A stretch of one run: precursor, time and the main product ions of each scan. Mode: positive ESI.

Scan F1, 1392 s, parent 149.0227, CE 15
131.0146 100
133.0966 87
107.0140 71
62.9876 65
137.0885 58
132.0975 52
149.0217 45

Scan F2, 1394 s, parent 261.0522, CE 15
78.9846 100
144.9011 95
232.0234 95
92.8923 74
122.9542 72
183.0809 66
238.2594 66
97.0107 59
146.1660 58
222.9250 54

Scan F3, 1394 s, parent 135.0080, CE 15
135.0097 100
127.1743 87

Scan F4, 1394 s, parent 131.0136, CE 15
78.9835 100
93.0436 77

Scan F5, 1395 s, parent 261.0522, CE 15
138.9479 100
138.9536 60
176.9641 52
177.0009 49
163.9834 42
184.0319 40
190.9742 40
221.0175 40
111.0509 40
122.9530 39

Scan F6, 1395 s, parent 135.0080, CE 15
68.9098 100
78.9848 96
106.0642 86

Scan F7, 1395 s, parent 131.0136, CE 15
113.0029 100
89.0074 87

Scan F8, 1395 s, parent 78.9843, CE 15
69.1130 100
60.0711 89
51.9317 80
72.7471 72
68.0195 67
73.6435 59
57.6764 54
62.7351 54
52.7982 51
70.9053 48

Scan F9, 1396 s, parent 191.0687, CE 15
123.8816 100
116.9986 86
159.0445 73
101.0320 47
98.1065 43
111.0217 41
68.9089 37
104.9280 36
103.1019 32
150.0546 31

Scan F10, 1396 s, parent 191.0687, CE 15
77.0059 100
85.0094 88
103.0188 82
132.9933 69
92.9988 67
159.0430 60
103.0223 54
62.9906 47
79.9843 45
116.9952 44

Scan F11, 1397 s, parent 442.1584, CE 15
159.0430 100
414.2912 19
170.9227 18
126.9651 18
77.9322 16
129.0036 15
396.2340 15
375.7473 15
412.4052 15
257.3174 15

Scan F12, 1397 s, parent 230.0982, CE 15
159.0408 100
183.0163 73
183.0998 61
127.0525 54
116.9977 47
191.0329 44
195.0519 44
135.0095 41
101.0054 38
115.0147 37

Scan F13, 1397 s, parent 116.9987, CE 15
87.2057 100
94.3900 59
116.9997 47
55.3325 44

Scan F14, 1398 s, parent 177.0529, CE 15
135.0099 100
103.0193 78
62.9903 48
78.9855 38
131.0537 33
116.9967 32
104.9991 31
159.0460 30
115.0194 28
129.0317 28

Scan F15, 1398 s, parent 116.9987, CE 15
68.6450 100
98.7405 85

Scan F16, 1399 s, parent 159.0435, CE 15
84.9595 100
153.8745 96
105.8583 94
116.9997 88
146.0678 88
55.0065 79
97.9243 79
56.0443 76
52.9651 73
145.8851 72

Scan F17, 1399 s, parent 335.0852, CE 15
138.9490 100
261.0523 52
219.0079 46
122.9533 37
164.9619 29
156.9569 29
190.9770 24
162.9839 23
200.9968 21
159.0424 19

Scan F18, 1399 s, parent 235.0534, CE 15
120.9403 100
156.9585 80
182.9914 74
131.0646 71
138.9487 70
138.9535 70
132.9933 50
121.0568 41
159.0411 41
124.0063 38

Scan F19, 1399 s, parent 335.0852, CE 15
138.9485 100
219.0078 47
156.9593 36
164.9627 31
122.9533 30
261.0511 28
190.9772 26
200.9982 25
159.0438 22
202.9784 19

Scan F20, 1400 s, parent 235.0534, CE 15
138.9489 100
156.9564 53
104.9985 19
78.9846 18
235.0555 16
166.9451 15
152.1098 14
152.9626 14
188.9978 14
62.9888 14

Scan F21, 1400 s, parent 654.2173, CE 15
177.0524 100
280.6885 79
159.0433 71
97.9090 70
470.0821 69
135.0087 61
390.3656 50
533.3248 48
520.3166 47
555.0055 42

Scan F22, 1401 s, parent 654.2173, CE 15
177.0535 100
159.0450 67
135.0084 38
273.3209 33
458.5061 31
309.2187 28
637.8866 28
427.0609 24
607.7004 22
526.8463 21

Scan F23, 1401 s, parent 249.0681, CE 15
156.8470 100
99.9982 96
249.0689 96
81.9100 80
174.1788 79
179.9102 77
194.9360 76
152.9614 69
88.0573 66
207.0748 61

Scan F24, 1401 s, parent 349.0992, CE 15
219.0074 100
261.0524 83
162.9839 52
138.9468 47
164.9665 40
190.9774 37
156.9575 36
138.9508 36
122.9552 31
149.9695 20

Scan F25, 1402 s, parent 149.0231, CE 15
56.8100 100
56.7516 42
131.1965 22
86.4121 21
93.0016 16
63.3594 10

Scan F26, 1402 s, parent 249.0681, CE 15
249.0701 100
159.0139 61
104.9485 58
151.0249 45
180.9837 38
164.9627 35
199.8991 28
78.9844 27
165.1095 27
156.9575 24

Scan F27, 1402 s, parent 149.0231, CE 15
93.9951 100
131.0105 62
135.0276 51

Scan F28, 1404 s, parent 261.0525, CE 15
87.9192 100
229.9018 93
96.9173 81
188.9289 81
123.1062 72
162.9854 71
210.2449 66
110.0585 63
124.0880 61
71.0386 54

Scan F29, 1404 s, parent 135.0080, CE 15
66.4083 100
66.4804 68
123.2096 25
130.5672 20
116.0813 19
105.0018 12
112.1684 12
87.5093 11
120.0113 10
77.3145 9

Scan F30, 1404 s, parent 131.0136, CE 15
110.9451 100
104.9974 63

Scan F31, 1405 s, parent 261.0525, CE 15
138.9478 100
134.0972 80
219.0083 66
200.9969 54
164.9672 41
162.9879 38
172.9665 37
163.9827 35
121.0703 34
160.9670 34

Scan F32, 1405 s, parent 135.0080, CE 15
60.8850 100
78.9854 79

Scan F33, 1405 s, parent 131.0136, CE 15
103.2627 100
78.9861 50
74.0955 39
71.4215 34

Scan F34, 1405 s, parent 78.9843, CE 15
55.6543 100
66.9910 95
57.9073 66
51.5567 42
52.8657 42
50.2120 38
67.2008 38
69.3201 37
55.7115 35
67.9463 35

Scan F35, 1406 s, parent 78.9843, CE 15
60.0167 100

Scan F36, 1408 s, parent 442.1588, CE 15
159.0426 100
243.2974 32
78.9847 29
179.9003 27
170.8175 26
430.8909 25
128.0546 24
345.2931 24
375.1974 23
400.7414 23

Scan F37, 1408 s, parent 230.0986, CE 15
73.0117 100
198.8397 100
113.0043 96
124.9502 82
78.9833 67
116.9994 57
215.0743 57
168.9229 51
157.0959 48
148.0713 44

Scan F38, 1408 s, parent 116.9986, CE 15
52.6119 100
116.9994 80

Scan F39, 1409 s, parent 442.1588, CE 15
159.0451 100
135.0085 30
136.0077 20
307.9027 18
434.0547 17
179.0522 17
229.1808 17
315.1427 15
161.0473 13
164.9619 12

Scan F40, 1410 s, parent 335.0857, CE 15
138.9490 100
261.0519 47
219.0068 41
122.9551 39
156.9594 29
162.9823 20
200.9982 18
194.9743 17
190.9772 15
139.9487 15

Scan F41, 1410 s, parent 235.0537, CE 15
138.9491 100
172.0499 96
235.0552 82
103.0194 56
157.9605 50
152.1436 47
156.9608 44
152.1135 43
139.9450 41
151.0900 41

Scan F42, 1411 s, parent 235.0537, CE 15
138.9499 100
156.9557 31
156.9621 28
162.0696 22
124.0845 20
122.9573 18
118.9951 16
189.7946 16
152.0201 15
164.9863 14

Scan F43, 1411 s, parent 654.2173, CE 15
159.0432 100
543.0109 50
177.0528 49
409.2820 45
334.1361 42
349.4218 41
545.6968 36
414.1552 35
575.8201 35
568.8050 34

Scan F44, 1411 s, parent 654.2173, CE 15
159.0439 100
177.0552 47
437.0000 38
135.0049 28
220.1897 26
438.4513 17
505.1000 17
557.0934 15
314.1995 15
611.7600 12

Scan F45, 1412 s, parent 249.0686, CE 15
249.0673 100
171.1657 89
226.1812 89
240.9509 89
148.9314 87
223.2199 85
55.0660 82
142.8159 78
181.0399 77
92.0895 71

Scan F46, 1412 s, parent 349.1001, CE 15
138.9492 100
261.0537 100
219.0084 97
180.9925 40
156.9593 39
75.0638 36
122.9566 36
79.0541 34
164.9650 32
139.9478 30

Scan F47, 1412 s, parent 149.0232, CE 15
92.9978 100
130.0632 83
56.2051 78
56.1895 55

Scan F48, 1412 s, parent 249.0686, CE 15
125.0968 100
183.1583 57
246.0955 57
128.9093 52
121.9754 46
154.0027 41
97.0756 39
138.9516 37
197.0643 36
113.0034 32

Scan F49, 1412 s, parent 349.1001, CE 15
219.0091 100
138.9481 51
162.9851 44
122.9544 43
261.0529 28
164.9650 22
124.9511 21
200.9994 18
190.9765 18
136.9699 13

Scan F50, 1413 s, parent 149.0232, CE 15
62.9917 100
132.0989 67
119.0127 45
114.0909 38
135.0083 38
134.0946 27

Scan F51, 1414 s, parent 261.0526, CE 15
138.9510 100
122.9549 83
200.9983 82
186.9720 62
63.0743 54
190.9789 53
102.9146 52
146.1029 52
170.1764 47
132.0602 46

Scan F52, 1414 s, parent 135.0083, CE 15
57.1929 100
135.0051 86
79.9844 77
53.4485 42
111.9872 42

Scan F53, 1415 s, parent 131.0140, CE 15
127.2179 100
91.9323 61
81.6047 47

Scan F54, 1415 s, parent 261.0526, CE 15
190.9760 100
138.9497 61
205.9001 37
146.9892 30
164.9662 30
100.0922 28
242.1017 28
245.0893 27
78.9848 26
69.0440 25

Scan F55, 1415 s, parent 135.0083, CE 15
59.7598 100
91.2504 100
76.5557 96
135.0073 57

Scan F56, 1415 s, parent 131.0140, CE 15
88.5782 100
101.0042 83
54.7693 80
113.0058 73
51.0238 66
110.4760 60
123.4769 50

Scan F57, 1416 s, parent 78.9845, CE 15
73.7101 100
76.2806 98
61.8824 96
64.4065 91
54.9203 81
57.0847 79
63.4335 77
58.1943 74
69.2640 74
74.4368 74

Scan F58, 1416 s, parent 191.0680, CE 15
133.0305 100
96.9952 69
160.0494 40
82.0538 37
149.0234 37
159.0390 32
160.0356 31
115.0214 29
111.0255 27
101.0034 26

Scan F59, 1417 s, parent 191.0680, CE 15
149.1287 100
159.0468 100
106.0634 95
150.9913 92
141.0327 80
132.0143 73
121.0888 70
133.0280 65
91.0194 55
97.0027 50

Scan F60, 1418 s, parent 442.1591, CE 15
159.0450 100
165.9761 96
130.0833 91
102.9624 70
129.9065 61
177.0544 55
417.4667 55
97.0908 53
137.8441 50
425.4949 50

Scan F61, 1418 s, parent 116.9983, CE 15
93.8279 100
79.5989 16

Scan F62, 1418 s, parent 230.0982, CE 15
87.0274 100
117.9991 95
189.1125 95
78.9841 89
98.8667 89
124.9526 75
102.1333 75
148.0829 59
92.9971 57
62.9902 56

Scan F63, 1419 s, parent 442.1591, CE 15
159.0431 100
135.0083 32
388.0348 32
415.1828 19
235.0484 17
72.9312 13
190.9766 12
391.0401 11
160.0420 10
160.0485 10

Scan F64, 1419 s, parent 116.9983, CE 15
115.0526 100
62.9886 81

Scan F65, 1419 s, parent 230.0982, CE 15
159.0403 100
141.0355 58
159.0959 47
192.1451 47
129.0311 33
131.0123 28
186.0920 27
97.0737 24
206.1357 24
103.0189 22

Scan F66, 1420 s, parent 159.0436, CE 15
113.0056 100
72.0494 82
118.0347 78
146.8408 76
54.9061 74
66.9701 74
81.0124 72
63.0380 71
78.9847 65
51.9057 61

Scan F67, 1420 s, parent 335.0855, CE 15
138.9490 100
261.0519 42
162.9842 35
122.9537 33
219.0082 26
156.9574 24
190.9797 24
164.9635 22
159.0445 21
140.9646 14

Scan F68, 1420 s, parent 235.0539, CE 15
138.9471 100
138.9511 98
147.9557 68
83.0730 62
235.0535 56
100.9792 47
198.2176 36
86.9897 35
120.9395 34
140.0228 33

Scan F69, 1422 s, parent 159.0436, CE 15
129.0329 100
116.9992 52
87.0257 48
159.0432 28
78.9848 26
101.8772 15
85.0084 13
146.0426 13
92.0183 13
101.0042 13

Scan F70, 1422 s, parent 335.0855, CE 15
138.9486 100
261.0520 38
219.0076 38
122.9541 28
156.9583 20
164.9619 18
190.9767 14
200.9989 13
162.9847 11
262.0518 11

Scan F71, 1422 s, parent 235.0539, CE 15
138.9493 100
156.9590 39
111.0901 36
191.1091 32
202.0798 30
92.9976 28
217.0452 25
190.9768 21
235.0550 17
79.0563 17

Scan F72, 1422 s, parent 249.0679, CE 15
160.8192 100
243.0546 87
139.8240 78
209.1086 77
50.9605 76
96.0082 51
53.9125 50
156.1545 48
169.9869 46
195.8414 46

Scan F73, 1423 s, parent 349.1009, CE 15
122.9542 100
164.9621 62
138.9491 58
261.0529 51
200.9985 28
219.0083 28
162.9849 24
156.9598 22
190.9747 21
146.9925 20

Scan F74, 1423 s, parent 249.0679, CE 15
159.0919 100
106.9631 66
156.9566 54
171.1601 46
161.0553 45
122.9533 21
207.1080 18

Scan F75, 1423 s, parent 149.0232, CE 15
77.0047 100
132.1001 49
117.0576 46
113.0145 35
92.9995 23
149.0218 22

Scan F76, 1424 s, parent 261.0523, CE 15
162.9830 100
116.0415 80
139.1035 76
160.8007 74
201.0000 66
159.9112 64
113.9439 62
176.9468 58
93.1179 55
140.0615 55

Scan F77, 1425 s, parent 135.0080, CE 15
77.0942 100
126.2479 58
104.9990 55
94.7808 51
118.6968 48

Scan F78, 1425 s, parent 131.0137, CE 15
57.0210 100
128.9974 42

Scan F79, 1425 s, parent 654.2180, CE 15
159.0459 100
177.0515 39
159.0385 32
581.2159 27
614.7056 27
74.1001 27
160.0493 27
372.8961 27
178.0543 25
207.0810 25

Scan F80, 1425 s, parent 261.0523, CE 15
122.9579 100
146.9879 94
162.9860 82
219.0074 82
156.9604 75
79.9831 56
227.0596 50
113.1055 45
164.9637 45
138.9489 45

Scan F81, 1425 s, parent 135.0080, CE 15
91.6062 100
104.3111 52

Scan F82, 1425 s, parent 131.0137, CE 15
58.9088 100
113.0015 32
116.0497 17

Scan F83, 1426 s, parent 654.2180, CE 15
159.0440 100
498.3171 54
160.0478 49
540.3256 20
129.0383 19
177.0545 13
139.0726 12
135.0079 10
335.0901 10
178.0519 9

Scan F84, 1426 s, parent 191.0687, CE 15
78.9854 100
159.0436 89
117.0368 74
110.0009 71
113.0018 71
179.8815 66
96.1212 63
60.9056 61
107.0254 60
103.0195 58

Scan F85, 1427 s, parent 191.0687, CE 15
185.1423 100
159.0440 94
111.0280 92
116.9986 84
103.0187 72
113.0025 66
160.0437 64
164.0773 58
143.0491 56
125.1579 54

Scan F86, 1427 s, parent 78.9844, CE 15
64.9719 100
68.3849 88
57.4876 79
64.6001 63
77.3581 56
59.9948 53
58.1688 49
73.5733 46
51.0221 45
67.2055 45

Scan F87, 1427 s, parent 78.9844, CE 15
61.6429 100
54.4692 85

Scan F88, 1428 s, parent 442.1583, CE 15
159.0427 100
228.7596 47
292.1571 44
440.4146 40
177.0530 35
208.0159 34
135.0112 32
265.2074 31
74.0418 26
202.8049 24

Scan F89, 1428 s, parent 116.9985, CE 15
64.5645 100
59.4493 83
51.1761 70
104.3218 66

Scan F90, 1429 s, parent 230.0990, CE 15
159.0437 100
137.0081 31
135.0074 28
158.0363 25
99.0079 23
67.0537 20
121.0863 20
215.0892 20
103.0187 18
227.7814 18

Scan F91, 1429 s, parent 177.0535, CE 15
78.9850 100
135.0078 98
133.0157 34
116.9977 32
131.0093 29
131.0158 23
92.9986 23
129.0332 23
159.0460 23
103.0201 20

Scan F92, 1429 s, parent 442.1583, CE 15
159.0434 100
118.9482 34
177.0542 25
160.0465 13
313.2654 12
200.9098 11
261.0496 11
235.0526 11
141.9690 10
239.0500 9

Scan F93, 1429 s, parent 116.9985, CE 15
79.6824 100
69.9922 96

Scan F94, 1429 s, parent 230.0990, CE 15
74.9731 100
183.0089 94
133.0271 66
159.0416 65
103.0025 60
161.0214 57
212.1791 49
135.0073 46
138.9876 35
177.0567 31

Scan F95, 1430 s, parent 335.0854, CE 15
138.9487 100
219.0072 38
261.0520 36
122.9543 25
200.9970 25
156.9606 20
164.9632 19
162.9834 18
159.0437 16
194.9743 14

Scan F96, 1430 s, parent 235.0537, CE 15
138.9489 100
156.9547 91
194.0766 50
156.9693 49
160.0460 43
79.9837 39
148.9675 38
191.9785 37
207.0061 35
122.9354 32

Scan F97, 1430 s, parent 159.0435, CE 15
78.9845 100
159.0421 100
159.0468 85
79.0535 54
103.0199 53
116.9978 49
101.0055 42
77.0046 41
141.0343 33
157.0304 28

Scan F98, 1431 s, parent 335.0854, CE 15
138.9486 100
156.9583 44
219.0072 38
261.0547 30
200.9985 27
190.9779 27
122.9526 26
164.9635 25
159.0435 18
202.9779 18

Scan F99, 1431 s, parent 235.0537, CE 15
138.9480 100
147.0607 32
141.0316 28
190.9792 22
221.0141 20
220.1315 16
194.9727 15
162.0245 15
139.9478 14
156.9591 13

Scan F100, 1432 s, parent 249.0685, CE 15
82.0103 100
81.9221 95
196.8595 74
204.2131 72
224.1848 70
76.9667 66
149.0418 59
133.9125 57
95.9527 56
96.9233 49

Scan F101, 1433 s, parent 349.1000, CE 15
219.0055 100
122.9552 93
138.9475 81
261.0520 61
190.9763 53
188.9989 37
136.9675 30
146.9520 28
162.9840 21
200.9967 21

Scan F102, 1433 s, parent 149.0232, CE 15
52.2850 100
97.0130 8
95.7151 7
92.9988 5

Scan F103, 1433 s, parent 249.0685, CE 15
61.9642 100
61.9831 21
194.9728 8
221.0793 6
156.0755 6
156.9572 5
232.9656 5
61.9964 4
168.9413 3
233.0275 3

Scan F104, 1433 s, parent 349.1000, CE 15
219.0087 100
261.0531 91
138.9507 71
138.9471 56
104.9448 45
164.9630 30
156.9586 27
162.9828 26
122.9565 24
200.9946 19

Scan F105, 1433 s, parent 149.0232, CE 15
125.0671 100
123.0752 35

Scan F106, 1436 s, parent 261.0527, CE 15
95.9978 100
166.9738 89
94.9927 78
82.9397 75
190.9775 65
163.2102 63
171.9874 62
113.0358 58
126.1390 57
174.0758 54

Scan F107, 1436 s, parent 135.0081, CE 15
53.8466 100
131.7563 7
98.6735 7
80.9789 5
127.2774 5
135.0060 4
78.9838 4

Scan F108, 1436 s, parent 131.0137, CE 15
118.8338 100
56.1154 96
84.0670 80
107.0133 60

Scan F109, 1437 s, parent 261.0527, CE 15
138.9508 100
146.9542 77
135.0067 77
79.0540 67
162.9825 67
176.9643 54
190.9744 44
177.0006 37
77.0372 36
146.9498 36

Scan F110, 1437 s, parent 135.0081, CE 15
56.5667 100
56.7211 51
56.6323 10
106.0010 5
125.8741 4
56.5977 4

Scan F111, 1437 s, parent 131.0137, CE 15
113.0046 100
89.4475 45

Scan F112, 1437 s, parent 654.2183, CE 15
159.0437 100
177.0542 78
363.6972 36
635.3691 24
595.4597 23
135.0078 21
311.2071 20
131.0122 18
397.2751 18
429.0893 13

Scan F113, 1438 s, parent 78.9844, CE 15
71.1752 100
74.7291 94
61.4123 76
69.6829 76
62.9263 64
65.2438 59
62.1984 58
55.5459 55
56.0771 50
62.3325 49

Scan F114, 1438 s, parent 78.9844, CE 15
59.7249 100
67.4940 88

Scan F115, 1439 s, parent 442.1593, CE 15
159.0449 100
231.9532 35
181.9867 31
78.9827 22
135.0092 19
189.2206 16
165.1216 16
131.0115 14
177.0488 14
137.0094 13

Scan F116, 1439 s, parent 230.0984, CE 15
135.0073 100
79.8828 88
87.0257 88
141.0352 87
132.0824 73
62.9903 67
173.0690 67
128.9615 64
226.1943 61
191.0681 60

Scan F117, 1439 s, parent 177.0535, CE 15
78.9859 100
116.9987 49
159.0419 47
160.0460 25
117.9980 22
135.0047 21
135.0115 20
62.9903 19
131.0134 17
162.1019 12

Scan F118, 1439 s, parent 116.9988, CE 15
92.9067 100

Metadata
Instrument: Waters SYNAPT G2-S
